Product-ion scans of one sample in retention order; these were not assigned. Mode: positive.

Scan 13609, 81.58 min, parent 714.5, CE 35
m/z	intensidad
573.4	100

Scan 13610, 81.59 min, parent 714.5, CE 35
m/z	intensidad
573.7	23
574.3	100

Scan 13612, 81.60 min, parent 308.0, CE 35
m/z	intensidad
163.9	1
175.0	4
201.9	13
208.0	5
209.1	6
244.0	55
245.1	8
265.8	47
279.9	100
281.1	3
290.1	7
291.0	1
307.9	95

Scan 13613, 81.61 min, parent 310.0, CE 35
m/z	intensidad
177.0	2
201.9	5
203.8	11
208.1	4
208.9	3
210.0	1
210.9	1
224.9	2
239.8	2
242.0	1
244.0	21
245.1	6
246.0	38
247.1	5
267.8	46
281.9	100
283.0	1
292.1	4
309.9	98

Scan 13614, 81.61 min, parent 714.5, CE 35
m/z	intensidad
573.3	100

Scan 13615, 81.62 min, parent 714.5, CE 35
m/z	intensidad
574.3	100

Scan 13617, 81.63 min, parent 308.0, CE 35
m/z	intensidad
163.9	1
175.0	3
180.0	1
201.9	16
208.1	5
209.0	4
222.8	2
244.0	55
244.9	10
265.9	44
267.0	1
272.9	1
279.9	91
281.0	2
290.1	6
290.9	1
307.9	100

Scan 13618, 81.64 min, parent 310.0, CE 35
m/z	intensidad
177.0	2
201.9	4
203.9	9
208.0	4
208.9	3
209.9	1
211.1	2
224.8	1
239.8	1
243.9	18
244.9	3
246.0	37
247.1	3
267.9	43
269.1	1
281.9	89
292.0	4
293.2	1
309.9	100

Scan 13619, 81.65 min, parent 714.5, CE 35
m/z	intensidad
573.4	100

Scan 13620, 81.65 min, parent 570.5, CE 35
m/z	intensidad
177.0	3
220.9	2
283.1	1
327.2	1
371.2	100
541.5	12
552.4	4
553.0	30
561.4	2

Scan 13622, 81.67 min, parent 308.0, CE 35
m/z	intensidad
163.9	1
174.9	3
201.9	13
208.0	4
209.0	4
215.8	1
237.9	2
243.9	53
245.0	7
265.8	40
279.9	100
281.0	2
290.0	8
291.0	1
307.9	100

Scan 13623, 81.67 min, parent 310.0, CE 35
m/z	intensidad
177.0	2
179.9	2
201.9	5
203.9	12
208.0	3
209.0	3
210.2	2
211.1	2
224.9	1
240.0	1
243.8	22
245.2	7
246.0	35
247.0	5
267.9	42
281.9	98
291.5	2
292.1	3
293.2	2
310.0	100

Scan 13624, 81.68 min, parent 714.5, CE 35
m/z	intensidad
573.3	100

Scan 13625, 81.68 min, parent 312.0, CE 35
m/z	intensidad
140.9	1
151.9	1
156.0	1
176.0	2
179.0	2
196.0	2
203.9	8
205.8	6
209.0	1
210.0	3
211.0	4
226.8	2
241.8	2
246.0	31
247.0	6
248.0	24
249.0	5
252.6	2
254.1	2
267.3	2
268.5	1
269.8	45
270.7	4
281.2	2
282.2	1
283.9	100
284.8	1
293.9	12
295.0	6
311.9	99

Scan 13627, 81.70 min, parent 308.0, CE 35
m/z	intensidad
174.8	3
180.0	2
201.9	16
207.9	4
209.0	5
216.0	1
222.9	1
237.8	2
243.9	53
245.0	8
265.8	41
266.9	1
279.9	90
281.1	3
290.1	5
308.0	100

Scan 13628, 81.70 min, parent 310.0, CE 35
m/z	intensidad
176.9	2
201.8	5
203.8	9
208.1	2
209.0	3
209.9	2
211.1	1
224.9	1
239.9	1
243.9	20
245.8	39
247.0	5
267.8	43
281.9	97
282.9	1
292.1	5
309.9	100

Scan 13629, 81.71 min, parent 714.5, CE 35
m/z	intensidad
573.3	100

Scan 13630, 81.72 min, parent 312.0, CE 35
m/z	intensidad
114.0	1
121.2	1
177.0	1
181.8	3
204.0	7
205.9	2
208.1	3
209.0	1
210.0	4
210.9	3
219.9	2
239.1	1
246.0	29
246.9	3
248.0	20
249.1	3
252.1	1
254.0	1
269.8	40
270.9	1
275.9	1
280.8	2
282.0	2
283.8	100
284.9	2
289.0	1
292.0	1
293.8	7
294.9	5
312.0	90

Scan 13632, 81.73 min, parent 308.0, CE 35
m/z	intensidad
174.9	3
179.8	2
201.9	15
207.9	4
209.1	5
222.8	1
237.9	2
244.0	57
245.0	8
265.8	45
279.9	94
280.9	2
290.0	7
307.9	100

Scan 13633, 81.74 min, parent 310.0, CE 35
m/z	intensidad
174.8	1
176.8	3
179.9	1
201.9	4
203.9	8
208.1	3
209.0	3
210.1	1
211.1	1
240.0	1
243.9	18
245.0	3
246.0	36
247.0	5
267.9	39
281.8	90
282.7	1
292.0	4
309.9	100

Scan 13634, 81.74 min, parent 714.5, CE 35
m/z	intensidad
573.4	100

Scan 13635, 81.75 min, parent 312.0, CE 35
m/z	intensidad
110.0	1
114.0	2
151.0	2
155.8	1
177.0	2
178.9	1
198.2	1
203.3	2
204.0	12
206.0	4
208.1	1
209.1	3
211.0	2
240.2	1
244.0	2
246.0	38
247.0	6
247.9	17
248.9	2
251.9	1
254.0	2
266.0	2
266.9	3
269.9	41
270.9	2
276.1	3
276.8	1
281.2	2
282.1	2
283.8	100
284.7	3
294.1	8
295.0	3
311.9	87

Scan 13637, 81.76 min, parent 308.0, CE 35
m/z	intensidad
164.0	1
174.9	2
179.9	2
201.8	12
208.2	5
209.0	3
223.0	2
244.0	51
245.0	6
248.0	1
265.8	37
279.9	92
281.0	2
290.2	5
307.9	100

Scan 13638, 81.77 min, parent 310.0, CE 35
m/z	intensidad
175.0	2
176.9	2
201.9	6
203.9	11
208.1	2
209.0	3
210.0	2
211.0	2
239.7	2
242.0	1
244.0	19
245.8	38
246.9	6
267.9	46
282.0	97
292.1	4
309.9	100

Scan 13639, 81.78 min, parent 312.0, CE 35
m/z	intensidad
176.8	1
203.9	7
205.2	3
206.0	5
209.0	2
210.1	6
211.0	3
227.0	1
241.9	1
243.9	1
245.9	32
247.1	7
248.0	20
249.0	3
253.3	2
254.0	2
266.1	2
267.1	1
269.2	2
269.8	35
270.7	1
275.7	1
283.9	100
285.0	1
294.1	12
295.1	3
311.9	80

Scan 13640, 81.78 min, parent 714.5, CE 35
m/z	intensidad
454.0	1
573.4	100

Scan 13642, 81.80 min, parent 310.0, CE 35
m/z	intensidad
174.9	1
176.9	2
201.9	5
203.8	12
208.0	3
209.0	2
211.1	2
243.9	17
245.0	3
246.0	38
247.0	5
252.2	1
267.8	44
281.9	98
292.1	3
309.8	100

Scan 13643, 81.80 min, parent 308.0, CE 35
m/z	intensidad
105.8	1
174.9	3
179.9	2
201.9	17
207.9	5
209.0	4
238.0	1
243.9	55
245.1	9
265.8	40
266.9	2
272.0	1
279.9	100
281.0	2
290.0	6
307.9	97

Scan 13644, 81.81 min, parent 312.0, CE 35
m/z	intensidad
113.8	1
137.9	1
151.0	1
155.9	1
176.4	2
179.1	2
181.9	1
193.9	2
203.8	11
206.0	5
208.8	2
209.9	2
210.9	3
242.0	1
246.0	37
246.9	8
248.1	17
249.0	2
253.8	3
267.0	1
269.8	39
270.9	2
276.5	2
283.9	100
284.9	3
294.1	11
295.0	5
311.9	83

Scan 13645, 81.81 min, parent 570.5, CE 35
m/z	intensidad
177.0	3
221.0	1
265.0	2
283.1	2
327.2	1
353.1	1
371.2	100
541.5	12
552.4	4
553.0	30
561.3	1

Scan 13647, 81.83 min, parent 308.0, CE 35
m/z	intensidad
174.9	3
180.0	1
201.9	13
207.9	3
209.0	5
223.0	1
238.0	1
243.9	51
245.0	8
265.8	47
266.9	1
279.9	96
281.0	2
290.1	8
308.0	100

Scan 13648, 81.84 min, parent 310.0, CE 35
m/z	intensidad
176.8	1
201.9	5
203.8	12
208.0	3
209.0	3
210.0	2
211.1	1
239.8	1
243.9	16
244.9	3
246.0	33
247.0	4
252.1	1
267.9	43
269.0	1
281.9	100
292.1	3
293.2	1
309.9	100

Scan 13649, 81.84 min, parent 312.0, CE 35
m/z	intensidad
114.0	2
155.8	3
176.9	2
179.0	2
182.0	2
203.8	11
205.8	3
208.2	1
208.9	3
210.1	3
211.1	2
213.8	2
226.7	2
238.7	1
241.8	1
244.0	1
246.0	33
247.2	7
247.9	18
249.0	2
266.8	1
269.8	49
270.8	2
276.2	3
281.5	1
283.9	100
294.0	14
295.0	4
312.0	86

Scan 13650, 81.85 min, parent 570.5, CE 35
m/z	intensidad
177.0	2
283.1	1
327.2	2
371.1	100
541.4	7
552.5	4
553.2	26
561.5	2

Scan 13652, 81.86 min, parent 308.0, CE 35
m/z	intensidad
175.0	2
180.0	1
201.9	15
208.0	3
209.0	4
216.0	1
222.8	1
237.9	2
244.0	53
244.9	7
265.8	44
279.9	99
280.7	3
290.1	7
290.9	1
307.9	100

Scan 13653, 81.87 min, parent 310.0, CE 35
m/z	intensidad
176.8	2
180.1	1
201.9	5
203.9	8
208.0	2
209.1	2
209.9	1
211.1	2
224.9	2
239.8	2
243.9	15
245.3	6
245.9	29
247.0	4
267.8	40
281.9	93
292.0	4
309.8	100

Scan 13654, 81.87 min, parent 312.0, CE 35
m/z	intensidad
113.9	2
151.1	1
152.1	1
156.0	2
176.9	2
181.9	1
203.9	10
205.9	7
208.0	1
209.2	3
211.0	4
226.8	1
234.0	1
245.9	37
247.0	3
247.9	22
249.0	4
252.3	2
253.4	2
266.3	3
267.2	1
269.8	42
270.9	2
275.8	1
281.5	2
282.5	1
283.9	100
284.9	4
294.0	12
294.9	4
311.9	96

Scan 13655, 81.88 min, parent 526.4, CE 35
m/z	intensidad
177.1	1
239.0	2
327.1	100
414.3	1
508.9	59

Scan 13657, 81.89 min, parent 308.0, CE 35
m/z	intensidad
174.7	2
202.0	14
208.1	5
209.0	4
222.9	1
243.9	56
244.9	8
265.8	39
279.9	92
281.0	2
290.1	6
307.9	100

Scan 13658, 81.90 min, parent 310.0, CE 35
m/z	intensidad
176.8	2
179.9	1
201.9	4
203.9	10
208.0	3
209.1	2
210.1	1
211.0	2
218.2	1
224.8	2
239.9	1
244.0	17
245.9	38
247.0	6
267.8	39
269.0	1
281.9	97
292.1	4
309.9	100

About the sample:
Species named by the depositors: Solanum lycopersicum
Instrument: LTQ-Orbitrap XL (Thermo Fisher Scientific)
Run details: organism: Solanum lycopersicum; dev stage: stage 3 fruit; tissue: fruit
Project: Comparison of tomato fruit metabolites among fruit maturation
